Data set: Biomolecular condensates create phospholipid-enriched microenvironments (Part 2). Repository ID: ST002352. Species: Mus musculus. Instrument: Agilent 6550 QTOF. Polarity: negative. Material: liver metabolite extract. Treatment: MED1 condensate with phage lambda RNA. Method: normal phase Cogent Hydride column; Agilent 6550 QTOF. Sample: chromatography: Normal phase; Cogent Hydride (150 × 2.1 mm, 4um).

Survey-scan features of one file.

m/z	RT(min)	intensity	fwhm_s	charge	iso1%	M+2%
838.938	0.27	2.7e3	18	-	-	-
938.932	0.28	2.3e3	20	-	-	-
788.942	0.33	2.8e3	18	-	-	-
1024.979	0.35	3.2e3	21	-	-	-
1038.924	0.35	2.6e3	24	-	-	-
1026.921	0.41	2.1e3	12	-	-	-
98.955	0.50	2.8e3	11	-	-	-
988.928	0.50	2.5e3	12	-	-	-
1188.915	0.50	2.4e3	13	-	-	-
139.003	0.60	3.2e4	14	-	-	-
333.039	0.61	4.7e4	14	-	-	-
190.015	0.61	4.4e4	7	-	-	-
324.032	0.61	4.3e4	13	-	-	-
102.020	0.61	4.3e4	11	-	-	-
266.030	0.61	4.2e4	9	-	-	-
389.077	0.61	4.1e4	12	-	-	-
121.030	0.61	4.0e4	15	-	-	-
160.025	0.61	3.7e4	10	-	-	-
271.052	0.61	3.7e4	8	-	-	-
356.009	0.61	3.6e4	14	-	-	-
288.007	0.61	3.6e4	13	-	-	-
317.528	0.61	3.0e4	11	-	-	-
286.998	0.61	2.8e4	14	-	-	-
347.067	0.63	3.8e4	9	-	-	-
174.041	0.63	3.8e4	14	-	-	-
173.000	0.63	3.3e4	4	-	-	-
374.010	0.63	2.7e4	14	-	-	-
698.010	0.63	2.4e4	14	-	-	-
132.031	0.65	3.2e4	12	-	-	-
330.002	0.65	2.3e4	14	-	-	-
348.004	0.65	2.2e4	13	-	-	-
160.937	0.65	2.1e4	14	-	-	-
259.002	0.66	3.4e4	15	-	-	-
353.001	0.66	3.1e4	11	-	-	-
352.006	0.66	2.9e4	14	-	-	-
669.036	0.66	2.1e4	10	-	-	-
301.005	0.66	2.0e4	9	-	-	-
393.012	0.68	3.5e4	14	-	-	-
539.942	0.68	3.3e4	12	-	-	-
36.965	0.68	2.5e4	9	-	-	-
257.036	0.68	2.4e4	14	-	-	-
307.002	0.68	2.0e4	9	-	-	-
383.007	0.68	1.9e4	9	-	-	-
146.988	0.70	2.8e4	14	-	-	-
463.187	0.70	2.8e4	10	-	-	-
204.991	0.70	2.7e4	14	-	-	-
254.997	0.70	2.4e4	14	-	-	-
371.002	0.70	2.2e4	9	-	-	-
320.999	0.70	2.1e4	8	-	-	-
302.009	0.70	2.0e4	10	-	-	-
72.993	0.70	1.8e4	7	-	-	-
242.988	0.71	3.9e4	15	-	-	-
376.992	0.71	3.3e4	15	-	-	-
270.990	0.71	3.2e4	16	-	-	-
373.009	0.71	3.2e4	13	-	-	-
92.996	0.71	3.2e4	16	-	-	-
448.999	0.71	2.8e4	14	-	-	-
433.011	0.71	2.7e4	14	-	-	-
276.932	0.71	2.7e4	9	-	-	-
127.002	0.71	2.6e4	14	-	-	-
171.103	0.71	2.5e4	10	-	-	-
423.008	0.71	2.4e4	14	-	-	-
435.008	0.71	2.2e4	9	-	-	-
406.021	0.71	2.2e4	9	-	-	-
225.002	0.71	2.2e4	10	-	-	-
132.954	0.71	2.2e4	9	-	-	-
158.106	0.71	2.1e4	9	-	-	-
319.003	0.71	2.0e4	9	-	-	-
375.007	0.71	2.0e4	8	-	-	-
379.008	0.71	1.9e4	8	-	-	-
563.576	0.71	1.8e4	8	-	-	-
241.002	0.71	1.7e4	8	-	-	-
281.000	0.71	1.7e4	5	-	-	-
282.039	0.71	1.6e4	5	-	-	-
368.008	0.71	1.6e4	7	-	-	-
199.171	0.73	4.5e4	13	-	-	-
326.992	0.73	4.4e4	19	-	-	-
185.155	0.73	4.3e4	13	-	-	-
180.990	0.73	4.3e4	19	-	-	-
294.983	0.73	4.2e4	14	-	-	-
325.311	0.73	3.6e4	10	-	-	-
408.998	0.73	3.1e4	15	-	-	-
339.327	0.73	2.9e4	10	-	-	-
367.358	0.73	2.8e4	9	-	-	-
465.468	0.73	2.6e4	9	-	-	-
268.996	0.73	2.6e4	7	-	-	-
196.905	0.73	2.6e4	11	-	-	-
507.514	0.73	2.5e4	10	-	-	-
517.014	0.73	2.3e4	9	-	-	-
385.004	0.73	2.3e4	11	-	-	-
143.072	0.73	2.2e4	9	-	-	-
426.998	0.73	2.2e4	10	-	-	-
399.010	0.73	2.1e4	9	-	-	-
337.002	0.73	2.1e4	7	-	-	-
264.998	0.73	2.0e4	9	-	-	-
213.150	0.73	2.0e4	7	-	-	-
343.053	0.73	1.9e4	8	-	-	-
299.004	0.73	1.8e4	4	-	-	-
270.003	0.73	1.8e4	6	-	-	-
591.607	0.73	1.8e4	8	-	-	-
227.165	0.73	1.8e4	7	-	-	-
131.945	0.73	1.7e4	7	-	-	-
573.014	0.73	1.7e4	8	-	-	-
139.999	0.73	1.7e4	7	-	-	-
370.009	0.73	1.7e4	6	-	-	-
218.006	0.73	1.5e4	6	-	-	-
34.968	0.74	4.6e4	13	-	-	-
241.217	0.74	4.5e4	13	-	-	-
99.009	0.74	4.4e4	13	-	-	-
213.186	0.74	4.3e4	13	-	-	-
297.280	0.74	4.1e4	12	-	-	-
309.000	0.74	3.9e4	17	-	-	-
170.991	0.74	3.8e4	23	-	-	-
129.092	0.74	3.7e4	13	-	-	-
187.073	0.74	3.6e4	12	-	-	-
302.998	0.74	3.4e4	15	-	-	-
89.025	0.74	3.4e4	13	-	-	-
367.003	0.74	3.3e4	12	-	-	-
118.928	0.74	3.3e4	15	-	-	-
176.999	0.74	3.2e4	15	-	-	-
311.295	0.74	3.2e4	10	-	-	-
391.093	0.74	3.0e4	12	-	-	-
409.405	0.74	2.7e4	10	-	-	-
215.068	0.74	2.7e4	11	-	-	-
437.436	0.74	2.7e4	9	-	-	-
238.980	0.74	2.6e4	11	-	-	-
131.035	0.74	2.5e4	9	-	-	-
129.056	0.74	2.5e4	10	-	-	-
236.921	0.74	2.3e4	9	-	-	-
549.560	0.74	2.3e4	9	-	-	-
423.420	0.74	2.3e4	9	-	-	-
190.999	0.74	2.3e4	9	-	-	-
491.006	0.74	2.2e4	10	-	-	-
187.999	0.74	2.2e4	9	-	-	-
381.007	0.74	2.1e4	8	-	-	-
101.002	0.74	2.1e4	8	-	-	-
289.001	0.74	2.1e4	9	-	-	-
577.592	0.74	2.0e4	8	-	-	-
487.016	0.74	2.0e4	9	-	-	-
157.088	0.74	2.0e4	9	-	-	-
469.007	0.74	1.9e4	9	-	-	-
605.623	0.74	1.9e4	6	-	-	-
182.990	0.74	1.9e4	9	-	-	-
269.212	0.74	1.9e4	8	-	-	-
247.940	0.74	1.9e4	7	-	-	-
187.097	0.74	1.9e4	7	-	-	-
479.013	0.74	1.7e4	7	-	-	-
263.000	0.74	1.7e4	7	-	-	-
405.268	0.74	1.7e4	7	-	-	-
605.017	0.74	1.7e4	4	-	-	-
281.249	0.74	1.6e4	6	-	-	-
201.113	0.74	1.6e4	6	-	-	-
631.020	0.74	1.6e4	6	-	-	-
407.013	0.74	1.6e4	8	-	-	-
575.020	0.74	1.6e4	6	-	-	-
563.018	0.74	1.6e4	6	-	-	-
425.016	0.74	1.6e4	6	-	-	-
424.012	0.74	1.5e4	5	-	-	-
269.249	0.76	4.7e4	15	-	-	-
412.825	0.76	4.4e4	10	-	-	-
379.252	0.76	4.1e4	13	-	-	-
361.997	0.76	4.0e4	16	-	-	-
359.000	0.76	4.0e4	13	-	-	-
142.995	0.76	3.0e4	15	-	-	-
285.002	0.76	3.0e4	11	-	-	-
381.374	0.76	2.9e4	10	-	-	-
493.499	0.76	2.8e4	10	-	-	-
441.004	0.76	2.6e4	11	-	-	-
335.002	0.76	2.5e4	9	-	-	-
395.389	0.76	2.5e4	9	-	-	-
508.048	0.76	2.5e4	9	-	-	-
505.012	0.76	2.4e4	10	-	-	-
202.998	0.76	2.4e4	10	-	-	-
369.060	0.76	2.3e4	9	-	-	-
451.451	0.76	2.3e4	9	-	-	-
535.544	0.76	2.2e4	9	-	-	-
205.011	0.76	2.2e4	10	-	-	-
185.118	0.76	2.1e4	9	-	-	-
355.004	0.76	2.0e4	9	-	-	-
555.014	0.76	2.0e4	8	-	-	-
237.000	0.76	2.0e4	9	-	-	-
192.912	0.76	1.9e4	9	-	-	-
281.998	0.76	1.9e4	8	-	-	-
581.012	0.76	1.9e4	7	-	-	-
511.012	0.76	1.8e4	8	-	-	-
515.013	0.76	1.8e4	8	-	-	-
416.017	0.76	1.8e4	7	-	-	-
115.040	0.76	1.8e4	7	-	-	-
591.016	0.76	1.7e4	5	-	-	-
445.010	0.76	1.7e4	8	-	-	-
497.014	0.76	1.7e4	6	-	-	-
466.016	0.76	1.7e4	4	-	-	-
513.015	0.76	1.7e4	8	-	-	-
535.014	0.76	1.7e4	7	-	-	-
443.012	0.76	1.7e4	5	-	-	-
272.000	0.76	1.7e4	5	-	-	-
402.009	0.76	1.6e4	5	-	-	-
260.919	0.76	1.6e4	7	-	-	-
170.008	0.76	1.6e4	7	-	-	-
617.019	0.76	1.5e4	4	-	-	-
601.020	0.76	1.5e4	6	-	-	-
585.014	0.76	1.5e4	5	-	-	-
394.015	0.76	1.4e4	5	-	-	-
444.016	0.76	1.4e4	5	-	-	-
295.890	0.78	4.4e4	13	-	-	-
218.079	0.78	4.2e4	12	-	-	-
396.865	0.78	3.8e4	10	-	-	-
208.935	0.78	3.5e4	10	-	-	-
369.005	0.78	3.2e4	11	-	-	-
353.342	0.78	3.1e4	10	-	-	-
503.008	0.78	3.1e4	11	-	-	-
490.802	0.78	3.0e4	8	-	-	-
257.925	0.78	2.9e4	11	-	-	-
325.044	0.78	2.9e4	10	-	-	-
389.011	0.78	2.8e4	11	-	-	-
417.009	0.78	2.6e4	11	-	-	-
247.094	0.78	2.6e4	10	-	-	-
259.921	0.78	2.5e4	9	-	-	-
521.529	0.78	2.5e4	10	-	-	-
474.842	0.78	2.5e4	7	-	-	-
473.013	0.78	2.3e4	10	-	-	-
455.009	0.78	2.3e4	10	-	-	-
60.017	0.78	2.3e4	10	-	-	-
523.011	0.78	2.1e4	10	-	-	-
206.998	0.78	2.1e4	9	-	-	-
135.971	0.78	2.1e4	8	-	-	-
401.009	0.78	2.0e4	10	-	-	-
485.009	0.78	2.0e4	8	-	-	-
403.010	0.78	2.0e4	10	-	-	-
413.009	0.78	1.9e4	7	-	-	-
533.016	0.78	1.9e4	7	-	-	-
531.016	0.78	1.9e4	8	-	-	-
429.011	0.78	1.9e4	6	-	-	-
447.014	0.78	1.8e4	6	-	-	-
453.008	0.78	1.8e4	8	-	-	-
551.017	0.78	1.8e4	7	-	-	-
509.010	0.78	1.8e4	7	-	-	-
397.005	0.78	1.8e4	8	-	-	-
463.012	0.78	1.7e4	7	-	-	-
489.014	0.78	1.7e4	7	-	-	-
495.015	0.78	1.7e4	7	-	-	-
471.010	0.78	1.7e4	6	-	-	-
529.014	0.78	1.7e4	8	-	-	-
493.016	0.78	1.7e4	8	-	-	-
567.015	0.78	1.7e4	6	-	-	-
457.013	0.78	1.7e4	7	-	-	-
461.014	0.78	1.6e4	6	-	-	-
599.018	0.78	1.6e4	6	-	-	-
613.021	0.78	1.6e4	5	-	-	-
619.022	0.78	1.6e4	5	-	-	-
507.015	0.78	1.6e4	6	-	-	-
525.015	0.78	1.5e4	6	-	-	-
595.019	0.78	1.5e4	6	-	-	-
548.021	0.78	1.5e4	5	-	-	-
561.018	0.78	1.5e4	6	-	-	-
559.015	0.78	1.5e4	4	-	-	-
545.018	0.78	1.5e4	4	-	-	-
484.014	0.78	1.5e4	6	-	-	-
615.019	0.78	1.4e4	5	-	-	-
230.989	0.80	4.6e4	16	-	-	-
273.073	0.80	4.2e4	12	-	-	-
351.048	0.80	3.9e4	11	-	-	-
459.002	0.80	2.5e4	10	-	-	-
479.484	0.80	2.3e4	9	-	-	-
387.006	0.80	2.1e4	9	-	-	-
467.009	0.80	2.1e4	9	-	-	-
421.008	0.80	2.0e4	7	-	-	-
384.013	0.80	1.9e4	8	-	-	-
411.011	0.80	1.8e4	8	-	-	-
483.013	0.80	1.8e4	8	-	-	-
541.008	0.80	1.8e4	7	-	-	-
565.017	0.80	1.8e4	8	-	-	-
569.015	0.80	1.7e4	6	-	-	-
527.006	0.80	1.6e4	6	-	-	-
583.016	0.80	1.6e4	4	-	-	-
196.986	0.80	1.5e4	5	-	-	-
577.019	0.80	1.4e4	6	-	-	-
395.249	0.84	4.7e4	4	-	-	-
381.235	0.84	4.7e4	4	-	-	-
342.945	0.84	3.6e4	6	-	-	-
377.070	0.84	3.0e4	6	-	-	-
430.963	0.86	4.4e4	7	-	-	-
403.195	0.86	4.2e4	4	-	-	-
451.953	0.86	4.1e4	8	-	-	-
513.165	0.86	3.3e4	6	-	-	-
485.134	0.88	4.8e4	6	-	-	-
602.274	0.88	3.1e4	7	-	-	-
689.003	0.89	3.8e4	14	-	-	-
397.078	0.89	3.3e4	7	-	-	-
462.967	0.89	3.3e4	7	-	-	-
152.988	0.89	2.3e4	11	-	-	-
665.390	0.91	4.0e4	6	-	-	-
307.158	0.91	2.0e4	5	-	-	-
609.328	0.93	2.4e4	5	-	-	-
412.117	0.94	2.4e4	8	-	-	-
245.987	0.94	2.2e4	14	-	-	-
426.133	0.94	2.2e4	7	-	-	-
728.035	0.94	1.4e4	7	-	-	-
432.221	0.96	3.6e4	6	-	-	-
212.981	0.96	3.3e4	45	-	-	-
427.179	0.96	2.9e4	7	-	-	-
124.987	0.96	2.8e4	9	-	-	-
983.001	0.96	2.2e4	13	-	-	-
146.988	0.96	2.2e4	46	-	-	-
783.028	0.96	1.4e4	54	-	-	-
791.030	0.96	1.2e4	6	-	-	-
185.027	0.98	3.7e4	12	-	-	-
159.920	0.98	2.9e4	9	-	-	-
549.011	0.98	2.2e4	75	-	-	-
197.049	0.98	2.0e4	12	-	-	-
581.016	0.98	1.9e4	73	-	-	-
563.015	0.98	1.9e4	5	-	-	-
599.014	0.98	1.9e4	73	-	-	-
481.013	0.98	1.9e4	87	-	-	-
645.021	0.98	1.9e4	71	-	-	-
631.017	0.98	1.8e4	58	-	-	-
663.020	0.98	1.8e4	57	-	-	-
509.002	0.98	1.8e4	5	-	-	-
535.004	0.98	1.7e4	6	-	-	-
623.015	0.98	1.7e4	54	-	-	-
649.013	0.98	1.6e4	5	-	-	-
591.013	0.98	1.6e4	71	-	-	-
723.023	0.98	1.6e4	44	-	-	-
715.025	0.98	1.5e4	42	-	-	-
609.018	0.98	1.5e4	56	-	-	-
711.022	0.98	1.5e4	42	-	-	-
751.025	0.98	1.4e4	43	-	-	-
665.022	0.98	1.4e4	57	-	-	-
763.025	0.98	1.4e4	42	-	-	-
741.026	0.98	1.4e4	4	-	-	-
757.027	0.98	1.3e4	4	-	-	-
765.028	0.98	1.3e4	31	-	-	-
771.029	0.98	1.3e4	37	-	-	-
761.026	0.98	1.3e4	30	-	-	-
358.998	0.99	3.2e4	161	-	-	-
408.997	0.99	3.0e4	151	-	-	-
434.999	0.99	2.7e4	7	-	-	-
385.002	0.99	2.6e4	10	-	-	-
467.006	0.99	2.6e4	10	-	-	-
268.992	0.99	2.6e4	20	-	-	-
458.999	0.99	2.5e4	75	-	-	-
531.013	0.99	2.4e4	45	-	-	-
517.009	0.99	2.3e4	18	-	-	-
449.011	0.99	2.3e4	90	-	-	-
499.010	0.99	2.3e4	78	-	-	-
485.000	0.99	2.3e4	6	-	-	-
473.008	0.99	2.2e4	51	-	-	-
423.008	0.99	2.1e4	93	-	-	-
523.009	0.99	2.1e4	79	-	-	-
163.914	0.99	2.0e4	7	-	-	-
426.994	0.99	2.0e4	45	-	-	-
304.995	0.99	1.9e4	4	-	-	-
595.018	0.99	1.9e4	70	-	-	-
541.008	0.99	1.9e4	79	-	-	-
613.018	0.99	1.9e4	69	-	-	-
587.016	0.99	1.8e4	76	-	-	-
555.014	0.99	1.8e4	79	-	-	-
479.011	0.99	1.8e4	73	-	-	-
605.016	0.99	1.7e4	74	-	-	-
573.012	0.99	1.7e4	73	-	-	-
397.007	0.99	1.7e4	17	-	-	-
561.016	0.99	1.7e4	73	-	-	-
619.018	0.99	1.7e4	74	-	-	-
559.012	0.99	1.7e4	70	-	-	-
695.022	0.99	1.7e4	57	-	-	-
681.020	0.99	1.7e4	56	-	-	-
643.019	0.99	1.7e4	57	-	-	-
677.023	0.99	1.6e4	44	-	-	-
617.016	0.99	1.6e4	71	-	-	-
501.013	0.99	1.6e4	71	-	-	-
713.022	0.99	1.6e4	56	-	-	-
543.016	0.99	1.6e4	69	-	-	-
593.018	0.99	1.6e4	61	-	-	-
461.012	0.99	1.6e4	74	-	-	-
451.011	0.99	1.6e4	72	-	-	-
429.008	0.99	1.6e4	15	-	-	-
657.024	0.99	1.6e4	44	-	-	-
533.015	0.99	1.6e4	75	-	-	-
691.021	0.99	1.6e4	43	-	-	-
627.020	0.99	1.6e4	54	-	-	-
437.000	0.99	1.6e4	8	-	-	-
447.009	0.99	1.6e4	42	-	-	-
731.024	0.99	1.6e4	41	-	-	-
611.018	0.99	1.6e4	57	-	-	-
529.012	0.99	1.6e4	70	-	-	-
743.025	0.99	1.6e4	26	1	73	96
625.019	0.99	1.6e4	70	-	-	-
727.025	0.99	1.6e4	55	-	-	-
651.021	0.99	1.6e4	58	-	-	-
655.018	0.99	1.5e4	57	-	-	-
515.014	0.99	1.5e4	59	-	-	-
575.018	0.99	1.5e4	69	-	-	-
659.022	0.99	1.5e4	51	-	-	-
641.017	0.99	1.5e4	57	-	-	-
565.016	0.99	1.5e4	71	-	-	-
387.007	0.99	1.5e4	50	-	-	-
337.002	0.99	1.5e4	11	-	-	-
475.014	0.99	1.5e4	73	-	-	-
547.013	0.99	1.5e4	72	-	-	-
577.016	0.99	1.5e4	69	-	-	-
